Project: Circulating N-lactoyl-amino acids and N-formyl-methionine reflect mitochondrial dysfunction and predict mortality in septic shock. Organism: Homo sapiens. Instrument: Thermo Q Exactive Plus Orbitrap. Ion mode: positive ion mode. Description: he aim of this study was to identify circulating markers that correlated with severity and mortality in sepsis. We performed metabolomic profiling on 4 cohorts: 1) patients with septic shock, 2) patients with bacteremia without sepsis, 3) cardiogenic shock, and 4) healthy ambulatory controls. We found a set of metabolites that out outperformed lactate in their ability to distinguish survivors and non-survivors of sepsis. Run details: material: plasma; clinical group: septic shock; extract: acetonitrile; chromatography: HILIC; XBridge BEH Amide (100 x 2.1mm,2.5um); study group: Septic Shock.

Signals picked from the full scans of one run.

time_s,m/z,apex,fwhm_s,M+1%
163,128.076,1.3e5,7,-
163,225.038,1.0e5,12,-
164,115.050,6.7e5,12,-
164,187.083,3.3e5,12,6
164,144.077,1.6e5,12,-
164,291.253,1.0e5,18,-
166,142.061,1.1e6,11,6
166,245.096,5.6e5,13,-
166,300.217,2.7e5,18,17
166,450.321,2.3e5,31,-
166,235.119,1.7e5,16,13
166,303.149,1.2e5,8,-
166,181.097,1.2e5,12,-
166,158.081,9.6e4,12,-
167,146.081,5.3e5,11,6
167,129.079,3.9e5,10,-
167,509.162,1.3e5,29,33
167,122.027,8.5e4,8,-
168,212.103,5.0e5,22,11
168,195.077,3.0e5,20,-
168,186.135,1.3e5,7,-
168,204.134,9.6e4,10,-
168,127.039,8.1e4,25,-
169,594.198,2.6e5,7,28
169,128.078,1.4e5,6,-
170,127.048,1.1e6,10,3
172,183.074,5.0e5,10,6
172,153.006,4.1e5,7,-
172,251.075,3.2e5,5,-
172,167.074,1.4e5,13,-
172,173.103,1.3e5,8,-
172,309.121,1.2e5,17,-
172,243.084,1.0e5,10,-
172,489.296,7.7e4,18,-
173,293.147,6.0e5,13,15
173,234.085,5.2e5,6,9
173,227.101,1.0e5,10,-
173,237.038,1.0e5,7,-
173,236.018,9.8e4,6,-
174,528.095,9.2e5,10,25
